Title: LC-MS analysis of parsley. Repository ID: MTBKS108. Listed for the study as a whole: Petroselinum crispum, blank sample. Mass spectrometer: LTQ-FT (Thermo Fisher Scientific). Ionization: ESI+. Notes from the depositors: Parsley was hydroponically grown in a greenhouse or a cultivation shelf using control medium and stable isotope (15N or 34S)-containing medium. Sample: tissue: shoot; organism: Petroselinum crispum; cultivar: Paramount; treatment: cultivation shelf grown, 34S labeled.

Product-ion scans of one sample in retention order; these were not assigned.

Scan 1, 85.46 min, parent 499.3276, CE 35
213.1252 <0.043> 245.2925 <0.094> 261.3270 <0.045> 305.2689 <0.074> 325.3391 <0.067> 329.2723 <0.053> 337.3491 <1.000> 353.3416 <0.117> 371.2859 <0.238> 407.4819 <0.080> 421.4368 <0.073> 439.3028 <0.047> 445.3615 <0.330> 463.3752 <0.211> 469.3372 <0.045> 471.2805 <0.059> 481.3776 <0.616>

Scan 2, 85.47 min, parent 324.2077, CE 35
268.1941 <1.000>

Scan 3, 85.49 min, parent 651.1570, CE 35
271.0719 <1.000> 519.1559 <0.617> 565.1125 <0.058>

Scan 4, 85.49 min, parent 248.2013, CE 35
104.9026 <0.480> 121.9472 <1.000>

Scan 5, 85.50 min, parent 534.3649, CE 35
282.2474 <0.442> 282.9012 <0.309> 289.0948 <0.243> 297.2406 <0.264> 301.0234 <0.288> 346.2921 <0.243> 369.7716 <0.243> 388.4656 <0.198> 409.2481 <0.417> 436.3215 <0.240> 449.5430 <0.522> 465.3098 <0.221> 477.5297 <0.309> 491.4678 <0.287> 493.3312 <0.524> 499.3211 <0.354> 501.2608 <0.309> 502.7579 <0.353> 507.5092 <0.221> 511.7601 <1.000> 514.1984 <0.198> 515.4708 <0.331> 516.6270 <0.654> 519.5010 <0.271>

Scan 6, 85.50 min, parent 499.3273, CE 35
167.1857 <0.066> 201.1544 <0.060> 213.1900 <0.045> 245.2538 <0.115> 255.1943 <0.101> 263.1106 <0.044> 277.3182 <0.069> 301.2947 <0.058> 325.2626 <0.090> 335.3603 <0.071> 337.3531 <1.000> 353.2922 <0.088> 360.7285 <0.043> 365.3958 <0.054> 371.4208 <0.238> 389.3087 <0.228> 391.4013 <0.061> 407.4873 <0.070> 445.4638 <0.454> 455.3955 <0.041> 463.3813 <0.348> 481.3779 <0.611> 483.4346 <0.045>

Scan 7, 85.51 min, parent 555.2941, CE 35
519.5605 <0.067> 537.5624 <1.000>

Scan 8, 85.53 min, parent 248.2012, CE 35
104.9249 <0.466> 121.9477 <1.000>

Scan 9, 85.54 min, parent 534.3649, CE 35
180.9765 <0.122> 201.0256 <0.092> 253.1629 <0.143> 256.2842 <0.122> 284.7256 <0.153> 290.1202 <0.091> 312.7625 <0.132> 330.0895 <0.302> 448.9525 <0.142> 452.2364 <0.102> 460.3967 <0.095> 470.9963 <0.132> 473.4341 <1.000> 478.5345 <0.112> 498.4362 <0.301> 501.4793 <0.104> 503.1826 <0.173> 506.2495 <0.081> 516.5108 <0.541> 517.4025 <0.221>

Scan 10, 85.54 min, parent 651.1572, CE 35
271.1608 <1.000> 433.2096 <0.064> 475.1733 <0.046> 519.2394 <0.676> 565.1516 <0.103>

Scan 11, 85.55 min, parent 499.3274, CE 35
203.1530 <0.044> 231.2857 <0.058> 243.3089 <0.068> 245.2708 <0.157> 253.2189 <0.063> 263.2926 <0.244> 269.1689 <0.058> 273.2720 <0.042> 279.2741 <0.057> 293.3099 <0.052> 303.2332 <0.068> 317.3139 <0.053> 337.3596 <1.000> 353.3672 <0.147> 389.4508 <0.107> 391.3181 <0.046> 407.0038 <0.046> 427.1970 <0.050> 445.5013 <0.371> 463.4118 <0.388> 481.2647 <0.606>

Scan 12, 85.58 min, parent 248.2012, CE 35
104.9859 <0.472> 121.9436 <1.000>

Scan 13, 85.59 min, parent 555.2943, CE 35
519.6158 <0.107> 536.9202 <0.258> 537.6937 <1.000>

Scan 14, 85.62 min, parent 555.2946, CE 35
281.2792 <0.041> 519.5180 <0.052> 537.4336 <1.000>

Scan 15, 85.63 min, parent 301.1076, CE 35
233.0135 <1.000>

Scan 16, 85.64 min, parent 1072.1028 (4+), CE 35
322.3694 <0.147> 409.4669 <0.166> 687.7928 <0.107> 843.1016 <0.185> 845.3057 <0.435> 853.5663 <0.179> 908.9685 <0.541> 909.5822 <1.000> 1025.9575 <0.228> 1036.1375 <0.105> 1074.6165 <0.121> 1107.5018 <0.306> 1210.5690 <0.115> 1234.7839 <0.982> 1235.8489 <0.247> 1248.5094 <0.097> 1259.8953 <0.490> 1283.5886 <0.156> 1292.2954 <0.432> 1293.2969 <0.308> 1313.2006 <0.192> 1322.2389 <0.387> 1365.0031 <0.141> 1505.4357 <0.105> 1755.1674 <0.131> 1819.9772 <0.096> 1961.2219 <0.100> 1961.9957 <0.100>

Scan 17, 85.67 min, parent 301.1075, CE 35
232.9951 <1.000>

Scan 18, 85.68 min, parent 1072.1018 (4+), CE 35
409.3433 <0.283> 508.5175 <0.064> 843.1949 <0.076> 845.4409 <0.251> 895.8788 <0.065> 900.2125 <0.127> 908.8784 <0.260> 909.7520 <0.363> 1030.7803 <0.064> 1047.6714 <0.087> 1097.0857 <0.250> 1211.3448 <0.105> 1216.8214 <0.073> 1227.3120 <0.166> 1234.8789 <1.000> 1235.6946 <0.244> 1236.8798 <0.098> 1249.3728 <0.076> 1260.1143 <0.186> 1293.0164 <0.927> 1297.5475 <0.095> 1315.9720 <0.077> 1322.1605 <0.223> 1365.2520 <0.068> 1449.3665 <0.116> 1684.8864 <0.135> 1770.5394 <0.076> 1960.9797 <0.080>

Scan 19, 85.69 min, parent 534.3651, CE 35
159.0566 <0.099> 278.3316 <0.124> 295.2743 <0.091> 379.2925 <0.066> 387.0609 <0.099> 393.3620 <0.107> 421.3317 <0.189> 447.2438 <0.084> 453.1655 <0.082> 465.0441 <0.203> 475.0466 <0.129> 477.3773 <0.170> 478.5114 <0.082> 491.3420 <0.115> 500.3759 <0.189> 503.3720 <0.099> 504.4335 <0.066> 505.0961 <0.115> 506.9887 <0.164> 516.5793 <0.091> 517.4336 <1.000> 518.3820 <0.090> 525.9289 <0.098>

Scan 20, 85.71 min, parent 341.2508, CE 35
121.0519 <0.048> 135.0588 <0.047> 323.2657 <1.000>

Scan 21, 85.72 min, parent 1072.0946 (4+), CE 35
409.3897 <0.097> 508.4939 <0.066> 555.1170 <0.068> 778.6785 <0.062> 843.0314 <0.159> 845.4025 <0.138> 853.2516 <0.120> 909.3740 <0.769> 910.0806 <0.114> 964.2859 <0.121> 980.8743 <0.110> 1072.1050 <0.062> 1142.6165 <0.058> 1206.6819 <0.079> 1234.9675 <1.000> 1235.7732 <0.199> 1236.5471 <0.355> 1258.5227 <0.081> 1260.1165 <0.258> 1292.9629 <0.469> 1301.0352 <0.139> 1301.8887 <0.059> 1322.2722 <0.187> 1443.5621 <0.062> 1446.4657 <0.074> 1661.4552 <0.110> 1758.8000 <0.066> 1917.0061 <0.068>

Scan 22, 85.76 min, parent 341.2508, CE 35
121.0266 <0.044> 135.1006 <0.065> 247.3055 <0.081> 305.1897 <0.053> 323.2507 <1.000>

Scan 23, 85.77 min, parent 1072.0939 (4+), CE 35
409.3807 <0.310> 508.6088 <0.079> 579.5254 <0.128> 843.9664 <0.114> 845.3433 <0.059> 853.2091 <0.127> 909.3940 <1.000> 910.0461 <0.671> 1107.9364 <0.062> 1170.0743 <0.131> 1188.0287 <0.070> 1215.7874 <0.132> 1225.8640 <0.162> 1226.7089 <0.141> 1234.6578 <0.675> 1235.2950 <0.954> 1236.6897 <0.539> 1237.4788 <0.062> 1258.7197 <0.112> 1259.9011 <0.085> 1260.7439 <0.091> 1293.1517 <0.929> 1294.4506 <0.066> 1301.3866 <0.153> 1316.1665 <0.095> 1322.3177 <0.190> 1538.6646 <0.093> 1817.9119 <0.084>

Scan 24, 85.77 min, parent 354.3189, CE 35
295.3470 <0.064> 312.6888 <0.075> 313.3128 <1.000> 331.1056 <0.702> 336.3961 <0.147>

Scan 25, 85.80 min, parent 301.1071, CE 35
233.0906 <0.752> 234.0301 <1.000>

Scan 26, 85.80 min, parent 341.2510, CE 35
121.0496 <0.046> 135.0720 <0.049> 245.1412 <0.041> 247.2745 <0.081> 323.2354 <1.000>

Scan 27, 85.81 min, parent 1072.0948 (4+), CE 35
409.4586 <0.205> 508.4229 <0.133> 579.4011 <0.049> 650.5564 <0.050> 844.8911 <0.095> 845.5321 <0.105> 852.3770 <0.054> 895.3160 <0.052> 901.0867 <0.083> 909.6748 <1.000> 1030.6077 <0.052> 1136.6840 <0.058> 1170.4208 <0.084> 1234.9431 <0.688> 1235.8568 <0.094> 1236.7429 <0.189> 1260.1232 <0.142> 1279.5981 <0.057> 1293.1194 <0.665> 1293.9037 <0.073> 1322.3611 <0.094> 1365.3494 <0.055> 1444.6014 <0.050> 1490.9805 <0.049> 1538.7147 <0.047> 1785.1771 <0.053> 1817.9760 <0.051> 1962.0323 <0.048>

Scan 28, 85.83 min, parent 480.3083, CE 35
339.3397 <0.677> 419.3026 <0.088> 462.2206 <1.000>

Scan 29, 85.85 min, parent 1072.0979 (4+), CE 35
409.2436 <0.231> 508.2952 <0.152> 650.4174 <0.045> 778.5344 <0.070> 779.3505 <0.061> 843.0685 <0.050> 843.9572 <0.051> 845.3635 <0.234> 870.3900 <0.052> 901.7534 <0.050> 909.4764 <0.911> 910.3130 <0.271> 964.5680 <0.045> 1050.3925 <0.057> 1107.9893 <0.061> 1226.3174 <0.064> 1234.9358 <1.000> 1235.9189 <0.246> 1259.8351 <0.135> 1284.2263 <0.044> 1293.1414 <0.846> 1293.9910 <0.113> 1301.2874 <0.139> 1322.1100 <0.146> 1365.5697 <0.043> 1465.6016 <0.056> 1504.7992 <0.088> 1538.3538 <0.047>

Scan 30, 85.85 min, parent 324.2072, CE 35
268.1578 <1.000>

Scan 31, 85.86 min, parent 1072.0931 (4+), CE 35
363.4371 <0.364> 374.2194 <0.336> 425.1855 <0.364> 508.4430 <0.505> 678.9891 <0.476> 786.1368 <0.561> 834.7839 <0.821> 843.4270 <0.533> 844.8611 <1.000> 900.6846 <0.754> 909.3702 <0.493> 952.3655 <0.420> 992.4692 <0.364> 1040.4473 <0.392> 1102.6124 <0.364> 1196.6809 <0.365> 1207.0596 <0.558> 1219.5510 <0.701> 1234.4402 <0.606> 1237.7095 <0.503> 1259.9227 <0.618> 1283.3086 <0.505> 1292.3392 <0.719> 1293.0308 <0.496> 1300.8442 <0.646> 1321.4342 <0.505> 1356.6293 <0.419> 1381.5872 <0.733>

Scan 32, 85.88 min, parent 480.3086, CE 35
339.4176 <0.750> 419.2414 <0.057> 462.2412 <1.000>

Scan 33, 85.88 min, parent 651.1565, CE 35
271.0886 <1.000> 433.1099 <0.060> 519.2156 <0.651> 565.2727 <0.079>

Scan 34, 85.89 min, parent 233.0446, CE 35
173.0248 <1.000> 173.9805 <0.192> 188.9942 <0.040> 205.0471 <0.146> 217.9838 <0.808> 219.0647 <0.189>

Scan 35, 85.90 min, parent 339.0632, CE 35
109.0347 <0.069> 122.9844 <0.042> 128.0095 <0.051> 135.1538 <0.098> 148.9714 <0.204> 150.0905 <0.069> 151.0822 <0.059> 163.0445 <0.089> 171.0266 <0.094> 177.0911 <0.059> 191.2287 <0.053> 203.1958 <0.147> 239.1162 <0.051> 241.2636 <0.093> 244.9591 <0.080> 250.2485 <0.123> 255.2924 <0.042> 289.3131 <0.117> 292.1360 <0.049> 293.2306 <0.098> 295.3041 <0.150> 297.3095 <0.120> 298.2184 <0.064> 303.2391 <0.322> 304.3588 <0.056> 310.3711 <0.053> 321.3268 <1.000> 322.1375 <0.064>

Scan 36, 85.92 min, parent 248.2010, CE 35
104.9196 <0.471> 121.9330 <1.000>

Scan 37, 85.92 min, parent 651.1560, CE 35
271.1486 <1.000> 433.0076 <0.041> 519.2197 <0.692> 565.2023 <0.074>

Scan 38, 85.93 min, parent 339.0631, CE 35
107.0657 <0.050> 130.9376 <0.078> 135.0684 <0.100> 147.1442 <0.048> 149.1200 <0.108> 171.0706 <0.057> 176.9261 <0.055> 183.9930 <0.081> 196.9903 <0.058> 202.9095 <0.105> 245.0556 <0.050> 257.0438 <0.064> 261.9890 <0.049> 264.2262 <0.043> 265.2098 <0.123> 298.2680 <0.044> 305.0728 <0.046> 311.3235 <0.103> 321.3577 <1.000> 322.2731 <0.068> 330.7559 <0.048>

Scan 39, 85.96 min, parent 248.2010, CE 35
104.8834 <0.479> 121.9178 <1.000>

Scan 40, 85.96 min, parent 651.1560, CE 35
271.0880 <1.000> 433.1219 <0.062> 475.1481 <0.054> 519.2245 <0.616> 565.2667 <0.052>

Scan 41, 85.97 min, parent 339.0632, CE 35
109.0375 <0.083> 120.9226 <0.076> 133.1097 <0.073> 134.9307 <0.067> 145.1651 <0.041> 149.0889 <0.102> 157.0635 <0.057> 201.0520 <0.046> 203.0679 <0.111> 234.1194 <0.044> 241.1605 <0.050> 243.1368 <0.056> 255.2442 <0.102> 257.2064 <0.098> 265.2142 <0.091> 277.1712 <0.051> 293.3134 <0.057> 297.2518 <0.043> 303.3325 <0.279> 311.2665 <0.071> 320.3201 <0.288> 321.2279 <1.000>

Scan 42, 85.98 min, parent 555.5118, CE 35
519.6700 <0.096> 536.8686 <0.119> 537.5812 <1.000>

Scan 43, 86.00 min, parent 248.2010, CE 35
104.9245 <0.477> 122.0294 <1.000>

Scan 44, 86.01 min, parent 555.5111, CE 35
281.3538 <0.046> 519.4319 <0.105> 536.8549 <0.133> 537.5672 <1.000>

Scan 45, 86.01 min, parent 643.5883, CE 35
285.2336 <0.062> 296.6927 <0.062> 305.2011 <0.069> 353.0212 <0.062> 354.9255 <0.083> 381.3783 <0.083> 383.3277 <0.076> 473.2817 <0.076> 493.3923 <0.456> 500.1879 <0.069> 509.4836 <0.141> 555.5844 <0.125> 561.8680 <0.111> 562.7401 <0.148> 566.3307 <0.132> 579.2939 <0.090> 598.9747 <0.190> 607.2035 <0.315> 607.9331 <0.082> 611.4340 <0.158> 614.4708 <0.083> 615.2104 <0.104> 625.3686 <1.000> 626.6401 <0.144> 634.1672 <0.167>

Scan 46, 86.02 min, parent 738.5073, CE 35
597.6009 <1.000>

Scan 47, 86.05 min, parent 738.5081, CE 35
597.5834 <1.000> 719.8189 <0.050>

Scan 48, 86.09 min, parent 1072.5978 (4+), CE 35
409.3815 <0.155> 579.5020 <0.154> 778.8773 <0.335> 843.1125 <0.067> 845.7075 <0.186> 852.7643 <0.109> 895.7717 <0.068> 901.1177 <0.143> 908.9209 <0.193> 909.7499 <0.483> 910.3615 <0.074> 1186.6967 <0.085> 1226.4001 <0.170> 1234.9111 <1.000> 1236.0559 <0.395> 1236.7944 <0.084> 1249.6096 <0.076> 1260.0764 <0.218> 1286.8120 <0.082> 1292.8975 <0.123> 1293.5454 <0.260> 1301.4188 <0.173> 1322.0004 <0.221> 1322.6654 <0.098> 1364.8339 <0.079> 1592.1732 <0.094> 1691.6713 <0.065> 1864.9562 <0.064>

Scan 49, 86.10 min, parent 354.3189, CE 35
295.2275 <0.066> 313.2902 <1.000> 326.3753 <0.116> 331.1125 <0.473> 336.2820 <0.150>

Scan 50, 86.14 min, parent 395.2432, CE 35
147.0057 <0.088> 215.1974 <0.050> 231.2130 <0.083> 233.2211 <0.074> 261.0807 <0.044> 279.1498 <0.041> 341.2917 <0.138> 348.3336 <0.094> 349.3189 <0.052> 359.3080 <0.304> 377.2225 <1.000>

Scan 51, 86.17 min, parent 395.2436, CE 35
146.9232 <0.190> 215.1147 <0.060> 231.2012 <0.124> 233.1328 <0.122> 261.2411 <0.070> 263.1764 <0.045> 275.2132 <0.077> 293.1450 <0.068> 305.2464 <0.059> 331.2922 <0.047> 341.2562 <0.248> 348.4047 <0.122> 349.2994 <0.059> 359.3485 <0.396> 377.2862 <1.000>
